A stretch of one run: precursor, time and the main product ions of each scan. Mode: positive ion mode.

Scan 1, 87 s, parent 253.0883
peakList = [(59.0643, 48), (88.9390, 2), (114.9534, 3), (116.9688, 86), (134.9785, 8), (152.9888, 3), (195.0364, 100), (253.0892, 8)]

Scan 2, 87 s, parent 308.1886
peakList = [(116.9686, 6), (133.0946, 5), (146.8797, 3), (161.0652, 3), (195.0352, 15), (240.2327, 17), (247.9472, 3), (255.2138, 5), (266.1527, 3), (267.1623, 100), (273.2234, 7), (285.1748, 17), (291.1930, 2), (291.2331, 5)]

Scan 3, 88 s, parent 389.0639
peakList = [(116.9687, 33), (134.9789, 4), (152.9890, 2), (195.0362, 100), (329.0072, 2), (371.0542, 19), (389.0627, 7)]

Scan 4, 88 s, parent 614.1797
peakList = [(133.0866, 1), (415.2569, 2), (496.1545, 2), (553.4313, 1), (555.1687, 14), (596.4221, 2), (597.4493, 5), (597.4665, 1), (597.4868, 1), (605.4283, 1), (605.9318, 1), (614.1804, 100)]

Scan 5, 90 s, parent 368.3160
peakList = [(95.0891, 11), (163.1487, 8), (173.1270, 8), (175.1430, 10), (225.1875, 14), (228.1982, 11), (267.1625, 100), (285.1694, 13), (308.1976, 10), (327.1796, 10), (333.2777, 73), (350.3049, 50), (351.2861, 22), (368.3131, 60)]

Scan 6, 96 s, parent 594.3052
peakList = [(104.1069, 6), (162.9472, 3), (184.0728, 37), (399.3269, 2), (400.3268, 4), (419.1837, 3), (431.1837, 7), (475.2250, 2), (478.2679, 9), (534.1727, 2), (534.2924, 12), (535.2794, 2), (576.4355, 6), (594.3087, 100)]

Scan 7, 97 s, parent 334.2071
peakList = [(146.8743, 8), (148.8878, 10), (165.1294, 2), (232.9827, 35), (233.1782, 2), (250.9945, 7), (292.2741, 2), (293.0043, 28), (293.1798, 100), (311.0144, 5), (311.1895, 5), (317.2832, 14), (334.2098, 4)]

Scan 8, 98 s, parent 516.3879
peakList = [(121.0665, 4), (133.0852, 8), (147.0840, 3), (165.0907, 4), (261.2246, 5), (327.2848, 3), (349.2760, 4), (359.2085, 21), (368.1574, 5), (412.1327, 4), (475.2999, 8), (499.3214, 8), (499.3615, 43), (516.3907, 100)]

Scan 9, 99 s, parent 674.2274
peakList = [(557.1637, 5), (614.1812, 29), (616.1769, 100), (674.2247, 18)]

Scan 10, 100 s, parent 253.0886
peakList = [(59.0639, 52), (88.9385, 4), (114.9518, 3), (116.9685, 84), (134.9783, 6), (152.9888, 3), (195.0357, 100), (253.0897, 11)]

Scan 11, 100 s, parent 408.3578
peakList = [(59.0631, 39), (149.0251, 19), (150.0249, 10), (195.0378, 18), (214.2523, 20), (251.0480, 9), (283.2637, 4), (299.0779, 3), (307.1998, 3), (325.1745, 5), (335.2878, 3), (350.2991, 4), (376.2825, 7), (408.3559, 100)]

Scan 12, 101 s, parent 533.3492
peakList = [(59.0637, 13), (146.9811, 2), (195.0355, 2), (321.2191, 1), (327.2882, 1), (328.2928, 2), (339.1215, 1), (391.2966, 3), (392.2888, 13), (473.2656, 2), (474.2423, 1), (474.2642, 7), (489.3493, 3), (533.3455, 100)]

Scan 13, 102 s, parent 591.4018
peakList = [(59.0638, 14), (184.0730, 4), (494.4121, 3), (511.4393, 5), (531.6600, 4), (533.3503, 100), (576.2697, 2), (582.9164, 5), (591.4078, 65)]

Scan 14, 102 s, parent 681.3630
peakList = [(59.0626, 3), (324.9082, 3), (425.1382, 3), (427.0084, 5), (453.1335, 17), (510.2238, 4), (538.2239, 90), (621.0365, 4), (621.1741, 4), (621.3577, 4), (623.3124, 95), (664.4562, 4), (664.4805, 4), (681.3655, 100)]

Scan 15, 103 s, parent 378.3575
peakList = [(97.1022, 7), (151.0963, 21), (184.1507, 18), (195.0334, 8), (195.1290, 18), (232.9880, 9), (251.1131, 21), (255.9799, 8), (256.9626, 15), (257.9698, 8), (277.1996, 13), (296.1597, 16), (361.3354, 41), (378.3530, 100)]

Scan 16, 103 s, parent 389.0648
peakList = [(116.9686, 32), (134.9787, 5), (152.9888, 3), (195.0358, 100), (371.0540, 17), (389.0646, 6)]

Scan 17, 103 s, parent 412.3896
peakList = [(59.0641, 100), (59.0916, 3), (217.0166, 7), (232.9810, 2), (272.1461, 3), (293.0112, 11), (293.1788, 3), (349.3185, 3), (354.2117, 3), (377.2596, 3), (394.3317, 3), (395.2650, 6), (412.3915, 97)]

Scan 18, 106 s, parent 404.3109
peakList = [(210.1521, 3), (245.2224, 3), (285.2706, 3), (295.2673, 3), (311.7011, 3), (343.1008, 4), (343.1959, 12), (344.1977, 100), (345.1875, 3), (363.1783, 6), (387.3086, 5), (387.3476, 4), (395.8005, 3), (404.3144, 14)]

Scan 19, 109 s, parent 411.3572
peakList = [(59.0645, 19), (149.0230, 3), (217.0174, 100), (319.1952, 4), (393.3471, 2), (394.2283, 2), (411.3584, 40)]

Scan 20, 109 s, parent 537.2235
peakList = [(195.0362, 7), (232.9806, 8), (319.1957, 3), (343.1950, 45), (343.2796, 2), (408.1419, 3), (435.1655, 3), (477.1840, 82), (478.1934, 2), (493.1286, 2), (495.1972, 3), (537.2236, 100)]

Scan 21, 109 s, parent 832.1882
peakList = [(498.1466, 1), (521.1377, 4), (532.3347, 1), (594.1674, 7), (638.1599, 21), (638.4462, 1), (656.1646, 3), (832.1866, 100)]

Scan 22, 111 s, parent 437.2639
peakList = [(59.0641, 61), (195.0360, 17), (243.0921, 3), (319.1957, 100), (319.2156, 15), (320.1985, 7), (337.1984, 5), (377.1611, 11), (377.2447, 51), (379.2310, 15), (420.2609, 12), (428.8271, 12), (437.2646, 40)]

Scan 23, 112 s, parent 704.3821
peakList = [(184.0726, 8), (492.3443, 5), (510.3553, 100), (704.3811, 18)]

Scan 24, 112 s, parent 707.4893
peakList = [(184.0719, 7), (232.9830, 4), (324.9066, 12), (427.0113, 100), (445.0238, 7), (510.3553, 8), (512.3632, 10), (513.2228, 12), (513.3618, 11), (548.8024, 4), (604.2023, 4), (647.1924, 6), (649.1755, 4), (707.4887, 95)]

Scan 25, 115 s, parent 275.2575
peakList = [(57.0725, 38), (57.0828, 26), (71.0891, 35), (85.1038, 39), (89.0614, 51), (104.1114, 23), (107.0723, 46), (118.9188, 21), (136.9281, 27), (149.0325, 33), (214.9539, 23), (256.9610, 76), (258.1456, 25), (275.2562, 100)]

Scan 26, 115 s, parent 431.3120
peakList = [(116.9690, 3), (134.9784, 1), (195.0354, 11), (234.1163, 1), (237.0826, 18), (324.1795, 1), (413.3055, 1), (431.3125, 100)]

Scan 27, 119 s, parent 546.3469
peakList = [(116.9686, 10), (195.0360, 100), (529.3735, 2), (546.3492, 40)]

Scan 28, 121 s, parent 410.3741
peakList = [(57.0732, 3), (59.0639, 71), (71.0884, 2), (149.0229, 3), (151.0751, 5), (152.0785, 3), (165.0899, 4), (166.0943, 3), (177.0894, 4), (178.0938, 3), (369.2126, 3), (374.3125, 2), (392.3235, 3), (410.3728, 100)]

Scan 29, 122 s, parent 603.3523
peakList = [(116.9685, 9), (134.9769, 2), (195.0353, 100)]

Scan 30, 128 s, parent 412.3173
peakList = [(59.0620, 4), (59.0699, 1), (98.0968, 2), (195.0359, 2), (217.0172, 19), (218.0202, 13), (232.9826, 2), (295.1933, 1), (327.0774, 2), (328.0865, 3), (353.3272, 1), (371.2208, 2), (395.2338, 2), (412.3202, 100)]

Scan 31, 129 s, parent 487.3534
peakList = [(59.0809, 3), (146.8756, 2), (195.0383, 5), (217.0191, 2), (232.9840, 7), (293.1917, 2), (293.2182, 2), (324.9034, 12), (427.0093, 31), (427.2115, 14), (444.2561, 5), (445.0143, 5), (469.3253, 2), (487.3596, 100)]

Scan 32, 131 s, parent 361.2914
peakList = [(91.0558, 1), (164.0788, 1), (268.2993, 1), (269.3028, 3), (279.2163, 12), (287.2546, 3), (295.1921, 1), (297.2275, 1), (301.0485, 1), (301.2128, 5), (320.1968, 1), (320.2399, 2), (343.2648, 1), (361.2917, 100)]

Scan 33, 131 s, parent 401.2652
peakList = [(149.0241, 3), (199.0702, 1), (281.2169, 3), (282.2175, 3), (289.0684, 9), (300.1944, 4), (301.1511, 2), (317.1503, 1), (319.1592, 3), (341.2332, 2), (360.1879, 4), (360.2347, 2), (383.3328, 3), (401.2653, 100)]

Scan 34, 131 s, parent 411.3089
peakList = [(217.0176, 100), (310.1688, 5), (327.0786, 5), (369.1244, 4), (411.3084, 14)]

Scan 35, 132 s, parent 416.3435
peakList = [(59.0642, 14), (295.1932, 35), (296.1978, 100), (314.2079, 8), (314.9846, 3), (356.2220, 24), (356.2594, 6), (375.2194, 3), (381.3055, 4), (381.3423, 4), (398.3607, 4), (399.2704, 3), (399.3156, 3), (416.3467, 39)]

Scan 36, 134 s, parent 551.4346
peakList = [(184.0762, 6), (195.0344, 10), (232.9833, 8), (233.9844, 6), (295.1948, 100), (313.2056, 6), (431.1430, 4), (489.2221, 5), (491.1804, 10), (491.2227, 27), (493.3650, 6), (509.2416, 6), (510.2018, 4), (551.4363, 99)]

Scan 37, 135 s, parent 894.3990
peakList = [(521.1382, 6), (594.1696, 11), (616.1682, 2), (638.1595, 85), (656.1683, 12), (790.4194, 2), (894.3980, 100)]

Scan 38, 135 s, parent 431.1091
peakList = [(116.9687, 22), (134.9786, 3), (195.0358, 68), (237.0826, 100), (282.1595, 2), (431.1144, 9)]

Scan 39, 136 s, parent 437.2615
peakList = [(59.0646, 12), (195.0343, 5), (256.9645, 4), (295.1944, 100), (303.2126, 3), (313.2049, 10), (336.2219, 11), (355.2184, 11), (355.2494, 5), (373.2217, 2), (377.1976, 46), (395.2069, 7), (419.3484, 3), (437.2669, 33)]

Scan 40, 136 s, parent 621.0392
peakList = [(146.8758, 4), (184.0740, 7), (217.0242, 3), (232.9847, 20), (324.3281, 9), (324.9070, 25), (366.9536, 9), (427.0108, 100), (427.3848, 4), (445.0208, 9), (500.9213, 6), (561.1169, 6), (603.0298, 56), (621.0392, 100)]

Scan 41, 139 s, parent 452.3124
peakList = [(59.0641, 2), (149.0275, 2), (155.0101, 2), (177.1085, 2), (257.1675, 2), (258.2775, 8), (280.3019, 39), (298.3067, 16), (378.2755, 3), (411.1751, 10), (434.2644, 3), (434.3057, 13), (435.3704, 7), (452.3135, 100)]

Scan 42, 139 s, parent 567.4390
peakList = [(59.0630, 9), (59.0774, 1), (59.0875, 2), (130.1558, 1), (184.0719, 2), (196.0331, 2), (373.0624, 2), (373.2613, 3), (509.3004, 25), (509.3841, 1), (567.4366, 100)]

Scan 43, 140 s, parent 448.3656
peakList = [(59.0644, 63), (169.0232, 11), (195.0317, 9), (195.0448, 15), (196.0359, 15), (372.0652, 7), (385.0938, 14), (388.2282, 14), (404.2624, 28), (407.1990, 7), (413.3391, 7), (430.3429, 25), (430.3643, 11), (448.3677, 100)]

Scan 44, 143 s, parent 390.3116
peakList = [(116.9687, 53), (117.9720, 19), (134.9785, 7), (195.0360, 100), (196.0393, 94), (301.2882, 16), (319.2998, 21), (336.3276, 43), (349.1760, 6), (354.3408, 5), (355.0690, 6), (372.0580, 32), (372.3031, 9), (390.3149, 41)]

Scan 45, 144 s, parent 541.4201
peakList = [(59.0635, 27), (89.0600, 8), (133.0860, 14), (177.1124, 7), (221.1402, 6), (286.2841, 9), (327.1978, 8), (328.2037, 8), (437.1874, 44), (455.1975, 8), (479.2263, 7), (481.1783, 8), (500.2706, 9), (524.4218, 100)]

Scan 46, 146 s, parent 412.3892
peakList = [(59.0641, 78), (59.0852, 4), (149.0230, 5), (217.0188, 14), (218.0211, 23), (232.9755, 3), (293.0014, 4), (327.2271, 10), (353.2188, 4), (371.2265, 80), (376.3177, 40), (394.3759, 5), (395.2672, 14), (412.3894, 100)]

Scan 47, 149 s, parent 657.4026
peakList = [(116.9674, 2), (195.0363, 37), (557.1654, 4), (584.2584, 2), (616.1755, 100), (640.3154, 8), (657.4089, 14)]

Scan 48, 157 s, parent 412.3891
peakList = [(59.0643, 87), (217.0175, 2), (218.0192, 4), (349.2409, 3), (351.2568, 2), (353.2701, 3), (395.2671, 2), (412.3903, 100)]

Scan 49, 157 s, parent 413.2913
peakList = [(59.0639, 27), (60.0655, 4), (98.9757, 7), (148.8907, 2), (175.0428, 3), (232.9829, 12), (293.0036, 12), (336.3307, 3), (347.2274, 3), (349.2410, 12), (351.2558, 9), (354.3370, 3), (395.2812, 9), (413.2950, 100)]

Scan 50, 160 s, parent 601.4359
peakList = [(89.0626, 3), (133.0852, 7), (171.1130, 2), (177.1119, 8), (195.0387, 4), (221.1364, 1), (309.1880, 2), (541.2012, 2), (541.2500, 4), (583.4193, 8), (584.4151, 2), (592.9305, 14), (593.4333, 4), (601.4393, 100)]

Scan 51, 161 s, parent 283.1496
peakList = [(57.0756, 5), (69.0722, 4), (95.0862, 4), (96.9516, 6), (97.1039, 5), (114.9616, 100), (149.1313, 6), (164.1512, 5), (171.0237, 20), (227.0868, 25), (241.1596, 4), (248.2433, 13), (266.2544, 18), (283.1486, 15)]

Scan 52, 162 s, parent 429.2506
peakList = [(116.9680, 3), (165.0917, 11), (195.0356, 14), (235.0656, 2), (235.1804, 29), (295.1956, 100), (309.2128, 20), (310.9991, 3), (313.2073, 8), (329.0072, 5), (347.2119, 2), (369.2334, 14), (371.0537, 26), (429.2523, 83)]

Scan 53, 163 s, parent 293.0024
peakList = [(86.0984, 23), (146.8730, 37), (148.8890, 34), (149.0223, 10), (167.0591, 5), (167.0774, 5), (193.0239, 5), (195.0408, 8), (232.9826, 79), (235.0708, 11), (235.1793, 100), (250.9927, 9), (256.9670, 15), (293.0009, 29)]

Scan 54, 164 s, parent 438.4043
peakList = [(59.0630, 39), (59.0869, 4), (60.0854, 4), (116.9706, 7), (138.0660, 3), (149.0190, 3), (195.0385, 8), (227.1114, 7), (239.1482, 12), (380.3473, 4), (403.3422, 8), (420.2828, 9), (421.3506, 7), (438.4031, 100)]

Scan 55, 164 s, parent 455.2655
peakList = [(321.2108, 100), (339.2198, 5), (339.2350, 4), (395.2460, 21), (395.2687, 5), (397.3253, 5), (409.3482, 2), (455.2667, 45)]

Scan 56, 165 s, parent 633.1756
peakList = [(498.1500, 22), (525.1599, 3), (555.1482, 10), (556.1531, 8), (557.1564, 2), (560.1443, 6), (560.1581, 3), (571.1763, 37), (573.1600, 11), (597.1581, 3), (615.1712, 15), (616.1761, 55), (618.1470, 3), (633.1797, 100)]

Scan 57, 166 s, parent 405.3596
peakList = [(59.0634, 32), (84.0827, 3), (89.0625, 14), (116.9691, 16), (149.0246, 9), (195.0346, 100), (264.1395, 6), (298.0847, 19), (304.1566, 13), (323.2283, 25), (364.2582, 7), (364.3134, 28), (370.3410, 42)]

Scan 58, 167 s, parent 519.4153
peakList = [(84.0937, 3), (159.0660, 61), (160.0690, 22), (195.0363, 3), (265.2540, 6), (266.2548, 6), (325.2717, 24), (381.2995, 19), (382.3044, 100), (442.3256, 40), (443.3577, 3), (461.3536, 5), (502.3503, 16), (519.4119, 15)]

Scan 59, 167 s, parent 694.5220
peakList = [(115.0768, 2), (117.0926, 2), (175.1322, 5), (233.1730, 3), (270.7100, 2), (327.2799, 3), (407.2990, 3), (465.3451, 6), (579.5336, 100), (616.1703, 3), (634.1821, 5), (686.0101, 11), (686.5157, 3), (694.5254, 91)]

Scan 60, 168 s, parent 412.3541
peakList = [(59.0621, 77), (59.0711, 34), (149.0231, 32), (217.0180, 70), (218.0221, 68), (219.0273, 26), (232.9839, 33), (269.1927, 22), (270.1911, 36), (293.0009, 64), (353.2245, 33), (371.2094, 25), (395.2605, 100), (412.3596, 79)]

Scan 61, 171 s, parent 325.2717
peakList = [(59.0656, 8), (84.0828, 7), (116.9675, 6), (130.1610, 7), (139.0148, 6), (195.0373, 9), (223.1086, 12), (224.1102, 6), (242.1128, 5), (242.1484, 6), (291.2701, 10), (307.2665, 6), (308.2950, 32), (325.2728, 100)]

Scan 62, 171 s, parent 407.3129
peakList = [(59.0629, 12), (116.9677, 6), (149.0230, 10), (195.0398, 30), (220.0771, 6), (235.0582, 5), (264.1359, 9), (304.9072, 7), (323.1674, 6), (324.1653, 19), (347.2372, 6), (347.2603, 7), (390.3295, 15), (407.3161, 100)]

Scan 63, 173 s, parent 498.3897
peakList = [(59.0644, 35), (195.0350, 5), (344.9388, 6), (369.3328, 8), (372.9738, 25), (399.2618, 3), (437.3378, 7), (438.2895, 9), (440.2735, 5), (440.3338, 21), (480.2308, 3), (480.8895, 3), (481.3320, 4), (498.3849, 100)]

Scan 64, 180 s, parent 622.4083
peakList = [(59.0626, 3), (95.0837, 2), (184.0778, 3), (185.1229, 3), (259.1534, 18), (341.3056, 7), (364.2519, 3), (364.2728, 4), (481.3918, 8), (505.1655, 4), (562.2216, 12), (604.3871, 2), (604.4210, 9), (622.4039, 100)]

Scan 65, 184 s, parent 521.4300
peakList = [(59.0628, 22), (59.0724, 10), (195.0335, 24), (281.0543, 4), (310.2827, 6), (427.3520, 5), (438.2363, 5), (445.3668, 15), (463.3821, 9), (480.2171, 10), (503.3105, 6), (503.3770, 11), (504.3151, 6), (521.4293, 100)]

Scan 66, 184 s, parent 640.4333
peakList = [(59.0755, 3), (116.9681, 6), (165.0901, 23), (195.0365, 47), (232.9806, 4), (283.2617, 3), (428.0150, 3), (429.3705, 100), (429.4012, 12), (446.3203, 3), (580.2734, 7), (580.2989, 4), (623.3970, 22), (640.4332, 89)]

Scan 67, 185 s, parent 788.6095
peakList = [(184.0723, 6), (309.2099, 29), (310.2132, 15), (383.2485, 10), (384.2531, 10), (401.2578, 6), (443.2681, 84), (444.2694, 92), (636.4956, 16), (654.5043, 21), (728.5418, 70), (770.5307, 6), (771.5809, 13), (788.6063, 100)]

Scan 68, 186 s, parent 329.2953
peakList = [(57.0415, 4), (57.0697, 4), (59.0646, 2), (62.0637, 3), (69.0746, 6), (71.0905, 4), (98.9848, 5), (133.1059, 3), (174.1378, 3), (209.1013, 3), (252.9998, 3), (268.2648, 6), (293.0036, 3), (329.2963, 100)]

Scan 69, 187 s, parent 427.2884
peakList = [(84.0831, 17), (137.0958, 9), (165.0910, 92), (175.0460, 51), (205.1247, 9), (217.0177, 8), (232.9920, 16), (293.2270, 11), (307.2466, 34), (327.2886, 9), (409.2791, 21), (409.3248, 9), (409.3479, 14), (427.2922, 100)]

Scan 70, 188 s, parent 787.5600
peakList = [(309.2099, 22), (383.2463, 9), (401.2582, 6), (443.2675, 91), (635.4897, 8), (653.5024, 9), (667.5163, 3), (727.5361, 38), (787.5588, 100)]

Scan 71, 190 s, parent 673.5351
peakList = [(328.2129, 3), (329.2417, 100), (367.2828, 12), (389.2637, 6), (599.4905, 2), (613.2556, 2), (613.4977, 23), (614.1761, 9), (615.1901, 5), (616.1790, 10), (632.1827, 3), (632.4898, 2), (671.4045, 2), (673.5287, 99)]

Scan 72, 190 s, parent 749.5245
peakList = [(309.2107, 3), (367.2950, 4), (391.2148, 4), (405.2271, 3), (437.2569, 4), (465.2485, 27), (615.4592, 19), (629.4739, 5), (664.4494, 2), (675.4673, 3), (689.4992, 91), (705.4950, 6), (708.4828, 3), (749.5205, 100)]

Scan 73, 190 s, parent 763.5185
peakList = [(309.2092, 10), (383.2499, 9), (401.2590, 7), (419.2188, 11), (569.2998, 7), (599.2791, 6), (635.4871, 10), (645.2121, 31), (653.5083, 11), (689.4823, 8), (703.2654, 7), (705.4611, 11), (727.5404, 27), (763.5148, 100)]

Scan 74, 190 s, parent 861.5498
peakList = [(232.9807, 4), (232.9925, 2), (307.0249, 2), (325.0297, 5), (503.2373, 29), (517.2551, 13), (577.1821, 1), (577.2749, 58), (577.3269, 1), (801.4576, 3), (801.5342, 2), (843.5063, 4), (858.8122, 2), (861.5447, 100)]

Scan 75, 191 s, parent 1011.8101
peakList = [(309.2087, 5), (383.2456, 2), (638.1465, 2), (653.4977, 3), (667.5157, 88), (705.4642, 2), (727.5468, 16), (929.7089, 4), (951.7194, 4), (1008.4927, 2), (1011.8056, 100)]

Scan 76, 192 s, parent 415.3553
peakList = [(123.0800, 7), (151.0744, 100), (165.0890, 8), (177.0890, 10), (191.1076, 47), (195.0421, 7), (205.1214, 13), (281.2080, 10), (295.1950, 9), (355.2442, 9), (357.3508, 9), (397.1904, 7), (397.2776, 11), (415.3579, 90)]

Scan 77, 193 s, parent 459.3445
peakList = [(291.0766, 17), (347.1487, 12), (371.1810, 8), (398.9622, 5), (399.1989, 5), (399.3313, 10), (403.2040, 20), (403.2366, 5), (423.3336, 7), (424.0537, 7), (441.2070, 5), (441.3408, 8), (442.3158, 5), (459.3391, 100)]

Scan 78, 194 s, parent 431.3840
peakList = [(116.9690, 20), (134.9774, 5), (151.0746, 4), (152.9895, 4), (167.0716, 5), (191.1043, 4), (195.0366, 73), (228.1991, 4), (237.0820, 100), (349.2440, 7), (373.1883, 4), (401.2232, 8), (413.3409, 9), (431.3902, 12)]

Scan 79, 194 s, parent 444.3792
peakList = [(59.0643, 100), (309.2124, 7), (310.2163, 7), (323.2219, 2), (426.3518, 8), (427.2910, 3), (444.3803, 100)]

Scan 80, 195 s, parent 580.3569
peakList = [(100.1123, 2), (116.9687, 8), (147.1139, 3), (195.0360, 100), (363.2563, 4), (364.2619, 6), (520.3794, 3), (545.3691, 6), (562.2281, 2), (563.4345, 3), (580.3550, 30)]

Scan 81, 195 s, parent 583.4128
peakList = [(59.0661, 4), (116.9684, 11), (134.9828, 7), (195.0360, 92), (235.1490, 4), (289.1857, 4), (371.0530, 57), (389.0633, 47), (482.2206, 6), (491.3436, 6), (523.1899, 4), (565.0803, 15), (565.4049, 32), (583.4105, 100)]

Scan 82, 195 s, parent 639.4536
peakList = [(59.0649, 9), (195.0347, 14), (363.2585, 13), (427.3528, 3), (501.3174, 3), (577.1974, 2), (577.2923, 6), (579.1053, 3), (579.2149, 3), (579.3563, 29), (581.2578, 2), (581.3394, 2), (621.3674, 6), (639.4472, 100)]

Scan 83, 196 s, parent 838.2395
peakList = [(644.2058, 100), (838.2320, 93)]

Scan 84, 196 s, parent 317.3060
peakList = [(57.0363, 9), (57.0771, 10), (59.0613, 7), (59.0685, 9), (75.0492, 18), (85.1029, 3), (98.9740, 12), (183.2065, 10), (214.9550, 6), (216.0815, 11), (256.9643, 100), (274.9810, 19), (282.2128, 25)]

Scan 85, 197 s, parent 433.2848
peakList = [(151.0742, 11), (188.1074, 4), (195.0351, 9), (202.1284, 3), (216.1360, 15), (231.1498, 6), (239.0036, 3), (375.2053, 11), (377.2197, 4), (415.3521, 7), (416.2564, 3), (416.2682, 5), (418.2575, 8), (433.2834, 100)]

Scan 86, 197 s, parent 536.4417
peakList = [(59.0629, 15), (116.9685, 6), (195.0389, 26), (196.0397, 11), (281.0452, 4), (414.3730, 5), (459.3243, 28), (460.3612, 5), (460.3760, 28), (478.3889, 100), (492.9592, 4), (495.3847, 5), (518.4203, 18), (536.4413, 98)]

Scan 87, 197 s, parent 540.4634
peakList = [(59.0641, 100), (60.0681, 8), (60.0845, 14), (133.0830, 3), (256.9612, 7), (327.2018, 2), (445.3645, 2), (523.4153, 13), (523.4346, 3)]

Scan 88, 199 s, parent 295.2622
peakList = [(95.0874, 2), (101.1087, 7), (116.9687, 64), (121.1012, 2), (134.9780, 8), (152.9884, 5), (194.0927, 2), (195.0362, 93), (196.0364, 3), (237.0836, 100), (245.2248, 4), (253.1684, 3), (263.2412, 5), (295.2628, 6)]

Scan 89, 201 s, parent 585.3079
peakList = [(59.0664, 3), (116.9682, 14), (119.0857, 3), (127.1105, 3), (159.1139, 3), (195.0359, 100), (223.1467, 3), (235.1507, 6), (379.2749, 3), (475.3495, 3), (493.3604, 11), (507.3397, 2), (567.4144, 12), (585.3126, 11)]

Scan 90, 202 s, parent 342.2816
peakList = [(57.0741, 7), (58.0785, 4), (59.0637, 10), (71.0882, 7), (99.0089, 100), (100.0127, 22), (117.0189, 91), (118.0221, 26), (229.1452, 11), (230.1483, 18)]

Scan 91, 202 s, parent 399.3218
peakList = [(59.0645, 100), (175.0171, 6), (199.0735, 6), (299.1619, 9), (338.9681, 4), (381.3176, 5), (399.3250, 42)]

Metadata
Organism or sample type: Homo sapiens
Run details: method: QTOF positive mode; material: white subcutaneous adipose tissue
Project: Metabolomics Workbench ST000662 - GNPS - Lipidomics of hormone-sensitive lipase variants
